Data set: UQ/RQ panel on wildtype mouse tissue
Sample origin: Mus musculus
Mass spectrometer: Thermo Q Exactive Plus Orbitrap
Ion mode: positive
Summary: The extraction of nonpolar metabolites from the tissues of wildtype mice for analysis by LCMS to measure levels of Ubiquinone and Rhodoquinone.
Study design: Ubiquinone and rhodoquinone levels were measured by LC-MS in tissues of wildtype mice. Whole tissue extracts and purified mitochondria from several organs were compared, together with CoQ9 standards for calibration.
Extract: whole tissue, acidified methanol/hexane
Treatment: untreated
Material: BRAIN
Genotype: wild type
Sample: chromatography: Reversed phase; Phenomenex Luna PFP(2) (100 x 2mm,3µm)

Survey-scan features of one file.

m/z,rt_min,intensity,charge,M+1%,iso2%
605.549,9.80,4.9e4,-,-,-
646.614,9.80,2.9e4,1,55,-
862.454,9.80,2.7e4,-,-,-
936.466,9.80,2.6e4,-,-,-
653.544,9.80,2.0e4,1,47,-
932.445,9.80,5.7e4,-,-,-
805.495,9.80,4.6e4,-,-,-
949.298,9.80,4.2e4,-,-,-
961.558,9.80,4.2e4,-,-,-
775.392,9.80,3.6e4,-,-,-
728.605,9.80,2.6e4,-,-,-
662.390,9.80,1.8e4,-,-,-
798.656,9.80,1.8e4,-,-,-
770.581,9.80,3.4e4,-,-,-
830.489,9.80,2.5e4,-,-,-
894.470,9.80,2.0e4,-,-,-
780.544,9.80,1.8e4,-,-,-
853.425,9.81,4.3e4,-,-,-
868.458,9.81,3.1e4,-,-,-
873.635,9.81,2.2e4,-,-,-
819.588,9.81,1.8e4,-,-,-
675.505,9.81,1.7e4,-,-,-
649.876,9.81,1.5e4,2,60,-
907.655,9.81,5.9e4,-,-,-
893.646,9.81,5.4e4,-,-,-
809.692,9.81,4.9e4,-,-,-
909.544,9.81,3.8e4,-,-,-
986.291,9.81,3.0e4,1,66,-
921.501,9.81,2.1e4,-,-,-
806.569,9.81,4.9e4,-,-,-
947.329,9.81,4.5e4,-,-,-
884.429,9.81,3.8e4,-,-,-
652.532,9.81,3.8e4,-,-,-
870.461,9.81,2.7e4,-,-,-
794.679,9.81,2.4e4,-,-,-
934.416,9.81,2.4e4,-,-,-
906.484,9.81,2.1e4,-,-,-
836.937,9.81,2.0e4,-,-,-
904.438,9.81,1.7e4,-,-,-
616.186,9.81,1.5e4,-,-,-
621.226,9.81,1.5e4,-,-,-
872.619,9.81,4.4e4,-,-,-
879.416,9.81,3.9e4,-,-,-
622.221,9.81,1.6e4,-,-,-
824.572,9.81,1.5e4,-,-,-
994.501,9.81,1.5e4,-,-,-
983.281,9.82,4.5e4,1,88,77
838.431,9.82,4.2e4,-,-,-
942.502,9.82,3.8e4,-,-,-
905.599,9.82,2.3e4,-,-,-
905.458,9.82,2.1e4,-,-,-
972.348,9.82,1.7e4,-,-,-
849.953,9.82,1.5e4,-,-,-
904.610,9.82,4.2e4,-,-,-
700.538,9.82,3.8e4,-,-,-
947.311,9.82,4.3e4,-,-,-
631.636,9.82,3.1e4,-,-,-
828.485,9.83,3.8e4,-,-,-
649.379,9.83,1.5e4,-,-,-
747.510,9.83,1.9e4,-,-,-
988.299,9.83,1.5e4,-,-,-
883.421,9.83,4.7e4,-,-,-
948.308,9.83,4.6e4,-,-,-
775.400,9.83,4.4e4,-,-,-
620.218,9.83,2.1e4,-,-,-
894.650,9.83,1.8e4,-,-,-
894.480,9.83,1.8e4,-,-,-
673.501,9.83,1.7e4,-,-,-
900.749,9.83,1.4e4,-,-,-
982.287,9.83,5.5e4,-,-,-
911.583,9.83,3.5e4,-,-,-
938.455,9.83,3.2e4,-,-,-
963.553,9.83,2.0e4,-,-,-
782.542,9.83,1.5e4,-,-,-
980.280,9.84,5.2e4,-,-,-
945.325,9.84,2.6e4,-,-,-
765.151,9.84,2.6e4,-,-,-
782.656,9.84,2.4e4,-,-,-
796.579,9.84,1.8e4,-,-,-
946.318,9.84,5.9e4,1,62,-
604.530,9.84,2.6e4,-,-,-
649.621,9.84,1.6e4,-,-,-
851.466,9.84,2.1e4,-,-,-
986.305,9.84,2.0e4,-,-,-
776.396,9.84,2.0e4,-,-,-
863.433,9.84,1.8e4,-,-,-
944.324,9.85,5.1e4,-,-,-
914.455,9.85,4.1e4,-,-,-
942.483,9.85,4.0e4,-,-,-
829.500,9.85,3.6e4,-,-,-
824.454,9.85,2.6e4,-,-,-
954.351,9.85,2.1e4,-,-,-
834.483,9.85,2.0e4,-,-,-
874.480,9.85,1.6e4,-,-,-
747.501,9.85,1.5e4,-,-,-
833.490,9.85,1.8e4,-,-,-
908.635,9.85,3.1e4,-,-,-
904.432,9.85,2.2e4,-,-,-
630.538,9.85,1.9e4,-,-,-
915.455,9.86,2.6e4,-,-,-
956.345,9.86,1.9e4,-,-,-
830.433,9.86,1.8e4,-,-,-
870.459,9.86,2.7e4,-,-,-
631.623,9.86,2.9e4,-,-,-
902.569,9.86,2.1e4,-,-,-
981.303,9.86,1.9e4,-,-,-
866.588,9.86,1.8e4,-,-,-
846.460,9.87,5.0e4,-,-,-
877.578,9.87,2.4e4,-,-,-
744.589,9.87,2.3e4,-,-,-
892.482,9.87,1.5e4,-,-,-
831.440,9.87,3.0e4,-,-,-
861.417,9.87,3.0e4,-,-,-
833.656,9.87,3.4e4,-,-,-
878.414,9.88,4.2e4,-,-,-
835.617,9.88,1.9e4,-,-,-
874.492,9.89,2.0e4,-,-,-
631.625,9.89,1.8e4,-,-,-
830.422,9.89,1.7e4,-,-,-
896.466,9.89,1.5e4,-,-,-
930.449,9.89,3.5e4,-,-,-
905.593,9.89,3.0e4,-,-,-
912.609,9.89,3.0e4,-,-,-
940.480,9.89,2.4e4,-,-,-
853.436,9.89,1.9e4,-,-,-
938.461,9.89,1.9e4,-,-,-
983.297,9.89,1.7e4,-,-,-
861.559,9.89,1.7e4,-,-,-
828.680,9.90,3.1e4,-,-,-
845.453,9.90,3.0e4,-,-,-
877.401,9.90,3.4e4,-,-,-
948.321,9.90,1.9e4,-,-,-
833.496,9.90,1.6e4,-,-,-
806.570,9.90,4.5e4,-,-,-
839.564,9.90,3.2e4,-,-,-
863.572,9.90,2.4e4,-,-,-
744.600,9.90,2.3e4,-,-,-
809.498,9.91,2.4e4,-,-,-
782.666,9.91,1.5e4,-,-,-
763.501,9.91,1.4e4,-,-,-
861.433,9.91,2.3e4,-,-,-
776.531,9.91,2.3e4,-,-,-
762.604,9.91,5.9e4,-,-,-
764.151,9.91,3.5e4,-,-,-
863.562,9.91,2.5e4,-,-,-
770.566,9.91,2.2e4,-,-,-
886.421,9.91,4.8e4,-,-,-
905.620,9.91,3.2e4,-,-,-
864.595,9.91,2.9e4,-,-,-
902.423,9.91,2.4e4,-,-,-
846.463,9.92,4.3e4,-,-,-
917.463,9.92,1.5e4,-,-,-
890.465,9.92,5.2e4,-,-,-
885.557,9.92,3.4e4,-,-,-
822.632,9.92,2.0e4,-,-,-
796.573,9.92,1.8e4,-,-,-
765.297,9.92,4.3e4,-,-,-
744.590,9.92,2.5e4,-,-,-
861.420,9.92,2.4e4,-,-,-
789.651,9.93,5.8e4,-,-,-
892.469,9.93,1.7e4,-,-,-
833.670,9.93,3.7e4,-,-,-
630.542,9.93,2.1e4,-,-,-
866.587,9.93,1.9e4,-,-,-
896.471,9.93,1.6e4,-,-,-
962.559,9.93,1.5e4,-,-,-
942.477,9.94,2.2e4,-,-,-
835.626,9.94,2.1e4,-,-,-
764.150,9.94,3.5e4,-,-,-
907.633,9.94,3.3e4,-,-,-
736.567,9.94,2.7e4,-,-,-
829.490,9.94,3.1e4,-,-,-
771.509,9.94,1.9e4,-,-,-
943.482,9.94,2.4e4,-,-,-
776.535,9.94,2.3e4,-,-,-
834.643,9.95,3.4e4,-,-,-
630.620,9.95,3.3e4,-,-,-
607.510,9.95,1.6e4,-,-,-
823.439,9.95,2.8e4,-,-,-
746.494,9.95,1.5e4,-,-,-
875.490,9.95,1.5e4,-,-,-
863.556,9.95,2.6e4,-,-,-
831.437,9.95,2.3e4,-,-,-
835.493,9.95,1.5e4,-,-,-
745.592,9.95,1.5e4,-,-,-
994.503,9.95,1.5e4,-,-,-
904.596,9.95,5.9e4,1,46,-
844.445,9.95,5.2e4,-,-,-
791.983,9.95,4.6e4,-,-,-
790.236,9.95,3.7e4,-,-,-
847.454,9.95,3.4e4,-,-,-
902.572,9.95,3.3e4,1,51,-
916.458,9.95,2.4e4,-,-,-
940.479,9.96,2.6e4,-,-,-
872.630,9.96,2.5e4,-,-,-
782.561,9.96,1.9e4,-,-,-
934.401,9.96,1.7e4,-,-,-
828.487,9.96,5.0e4,-,-,-
831.448,9.96,2.2e4,-,-,-
876.413,9.96,5.1e4,-,-,-
885.577,9.96,4.4e4,-,-,-
886.416,9.97,4.4e4,-,-,-
877.567,9.97,3.9e4,-,-,-
907.635,9.97,2.7e4,-,-,-
860.550,9.97,4.0e4,-,-,-
808.665,9.97,4.6e4,-,-,-
877.402,9.98,3.3e4,-,-,-
847.448,9.98,2.4e4,-,-,-
879.385,9.98,2.5e4,-,-,-
830.430,9.98,1.8e4,-,-,-
765.064,9.98,1.6e4,-,-,-
865.435,9.98,4.5e4,-,-,-
870.461,9.98,1.9e4,-,-,-
887.442,9.98,1.6e4,-,-,-
765.817,9.99,3.9e4,-,-,-
822.436,9.99,3.3e4,-,-,-
849.657,10.00,3.0e4,-,-,-
850.478,10.00,2.8e4,-,-,-
796.569,10.00,2.1e4,-,-,-
879.408,10.00,1.8e4,-,-,-
944.556,10.00,3.9e4,-,-,-
913.602,10.00,2.9e4,-,-,-
850.671,10.00,2.2e4,1,48,-
888.435,10.00,1.8e4,-,-,-
864.593,10.00,1.6e4,-,-,-
942.478,10.00,1.8e4,-,-,-
603.312,10.00,1.7e4,-,-,-
856.422,10.01,3.3e4,-,-,-
848.655,10.01,5.8e4,1,61,-
860.552,10.01,4.9e4,-,-,-
790.234,10.01,2.8e4,-,-,-
823.655,10.01,1.7e4,-,-,-
868.439,10.01,4.6e4,-,-,-
835.659,10.01,4.5e4,-,-,-
838.678,10.01,1.8e4,-,-,-
839.547,10.01,3.7e4,-,-,-
783.571,10.01,2.5e4,-,-,-
695.496,10.01,1.7e4,-,-,-
756.555,10.02,4.6e4,1,42,-
904.460,10.02,2.3e4,-,-,-
780.552,10.02,2.2e4,-,-,-
935.436,10.02,2.2e4,1,95,-
938.438,10.02,2.2e4,-,-,-
970.478,10.02,4.6e4,1,66,-
888.418,10.02,2.5e4,-,-,-
980.435,10.02,2.1e4,1,60,-
939.454,10.02,1.9e4,-,-,-
955.427,10.02,1.8e4,-,-,-
960.442,10.02,1.8e4,-,-,-
914.624,10.02,1.8e4,-,-,-
935.598,10.02,3.7e4,1,53,-
920.461,10.02,2.1e4,-,-,-
924.465,10.02,1.8e4,-,-,-
961.450,10.02,1.7e4,1,81,-
951.599,10.02,1.7e4,-,-,-
867.438,10.03,5.6e4,-,-,-
935.604,10.03,3.9e4,1,50,-
933.546,10.03,3.7e4,-,-,-
869.452,10.03,2.4e4,-,-,-
889.434,10.03,2.1e4,-,-,-
925.483,10.03,1.8e4,-,-,-
857.523,10.03,1.6e4,-,-,-
892.462,10.03,5.6e4,1,80,-
910.558,10.03,5.5e4,-,-,-
931.534,10.03,4.4e4,1,58,-
878.479,10.03,4.2e4,-,-,-
954.419,10.03,4.2e4,-,-,-
810.580,10.03,3.9e4,-,-,-
811.502,10.03,3.8e4,-,-,-
934.427,10.03,3.4e4,-,-,-
887.403,10.03,3.1e4,-,-,-
912.442,10.03,3.0e4,-,-,-
929.490,10.03,2.7e4,-,-,-
896.471,10.03,2.1e4,-,-,-
928.449,10.03,1.8e4,-,-,-
956.426,10.03,1.5e4,-,-,-
912.611,10.03,5.8e4,-,-,-
782.559,10.03,5.3e4,-,-,-
911.566,10.03,5.3e4,-,-,-
870.449,10.03,4.3e4,1,51,-
950.588,10.03,1.7e4,-,-,-
820.461,10.03,4.2e4,-,-,-
852.472,10.03,3.7e4,1,54,-
913.460,10.03,2.7e4,-,-,-
939.464,10.03,1.8e4,-,-,-
921.471,10.03,1.6e4,-,-,-
908.518,10.04,4.1e4,-,-,-
931.545,10.04,3.4e4,-,-,-
837.694,10.04,3.2e4,-,-,-
822.634,10.04,2.6e4,-,-,-
619.308,10.04,2.5e4,-,-,-
861.531,10.04,2.1e4,-,-,-
924.479,10.04,1.8e4,-,-,-
901.576,10.04,3.2e4,-,-,-
858.528,10.04,3.1e4,-,-,-
855.433,10.04,1.8e4,-,-,-
877.566,10.05,4.9e4,-,-,-
867.429,10.05,2.3e4,-,-,-
820.607,10.05,4.3e4,1,62,-
736.545,10.05,2.3e4,-,-,-
800.459,10.05,1.6e4,-,-,-
918.460,10.05,2.3e4,-,-,-
872.626,10.05,1.8e4,1,57,-
784.601,10.05,1.7e4,-,-,-
939.452,10.05,1.5e4,-,-,-
822.433,10.06,2.6e4,-,-,-
950.575,10.06,1.5e4,-,-,-
877.581,10.06,5.5e4,-,-,-
820.620,10.06,5.1e4,-,-,-
826.467,10.06,2.7e4,1,49,-
925.517,10.06,2.4e4,-,-,-
851.647,10.06,1.6e4,-,-,-
866.448,10.06,4.0e4,-,-,-
858.538,10.06,1.6e4,-,-,-
831.500,10.06,1.5e4,-,-,-
796.562,10.06,2.4e4,-,-,-
919.478,10.06,2.0e4,-,-,-
923.498,10.06,1.9e4,-,-,-
925.506,10.06,1.7e4,-,-,-
708.499,10.06,1.6e4,-,-,-
805.487,10.07,4.3e4,-,-,-
790.232,10.07,2.5e4,-,-,-
864.610,10.07,2.4e4,1,57,-
747.607,10.07,2.3e4,-,-,-
898.487,10.07,2.1e4,-,-,-
827.702,10.07,2.1e4,-,-,-
848.647,10.07,4.5e4,-,-,-
806.585,10.07,3.3e4,-,-,-
913.446,10.07,2.8e4,-,-,-
878.549,10.07,2.2e4,-,-,-
926.559,10.07,1.6e4,-,-,-
921.486,10.07,1.5e4,-,-,-
834.637,10.07,1.7e4,-,-,-
790.774,10.07,2.4e4,-,-,-
703.570,10.08,2.0e4,1,47,-
903.571,10.08,3.4e4,-,-,-
865.449,10.08,4.0e4,-,-,-
790.844,10.08,3.6e4,1,52,-
929.593,10.08,1.9e4,-,-,-
835.641,10.08,1.7e4,-,-,-
826.469,10.08,1.7e4,-,-,-
748.805,10.08,1.7e4,-,-,-
912.593,10.08,1.8e4,-,-,-
778.462,10.09,3.8e4,-,-,-
780.565,10.09,3.0e4,-,-,-
861.538,10.09,1.7e4,-,-,-
876.413,10.09,1.7e4,-,-,-
874.499,10.09,2.9e4,-,-,-
838.416,10.09,1.4e4,-,-,-
884.551,10.09,3.1e4,-,-,-
736.536,10.09,2.9e4,-,-,-
808.661,10.09,2.3e4,-,-,-
863.565,10.09,1.7e4,-,-,-
877.569,10.09,5.9e4,-,-,-
790.235,10.09,4.0e4,-,-,-
808.672,10.09,2.9e4,-,-,-
907.520,10.09,2.1e4,-,-,-
941.480,10.09,1.9e4,-,-,-
791.306,10.09,1.8e4,-,-,-
915.452,10.09,1.7e4,-,-,-
765.237,10.10,3.8e4,-,-,-
819.444,10.10,3.6e4,-,-,-
703.573,10.10,2.3e4,-,-,-
907.645,10.10,2.2e4,-,-,-
886.560,10.10,3.0e4,-,-,-
838.546,10.10,5.1e4,-,-,-
847.458,10.10,2.6e4,-,-,-
753.529,10.10,1.9e4,-,-,-
872.463,10.10,1.5e4,-,-,-
790.298,10.11,4.0e4,-,-,-
791.237,10.11,2.3e4,-,-,-
630.537,10.11,2.0e4,-,-,-
809.667,10.11,2.0e4,-,-,-
866.590,10.11,1.9e4,-,-,-
831.445,10.11,1.5e4,-,-,-
783.995,10.11,1.7e4,-,-,-
856.428,10.11,3.8e4,-,-,-
821.624,10.11,3.2e4,-,-,-
838.551,10.11,4.4e4,1,51,-
893.627,10.11,2.5e4,-,-,-
764.897,10.11,2.4e4,-,-,-
610.335,10.12,1.4e4,-,-,-
820.453,10.12,5.6e4,-,-,-
800.657,10.12,2.3e4,-,-,-
835.493,10.12,1.8e4,-,-,-
740.743,10.12,1.7e4,-,-,-
907.507,10.12,2.0e4,-,-,-
878.566,10.12,1.9e4,-,-,-
835.624,10.12,1.8e4,-,-,-
852.501,10.12,1.4e4,-,-,-
944.557,10.13,1.9e4,-,-,-
784.603,10.13,1.8e4,-,-,-
779.484,10.13,1.8e4,-,-,-
797.003,10.13,1.7e4,-,-,-
888.583,10.14,3.6e4,-,-,-
858.423,10.14,2.1e4,-,-,-
805.480,10.14,2.8e4,-,-,-
791.237,10.14,2.1e4,-,-,-
759.424,10.14,2.1e4,-,-,-
905.611,10.14,3.9e4,-,-,-
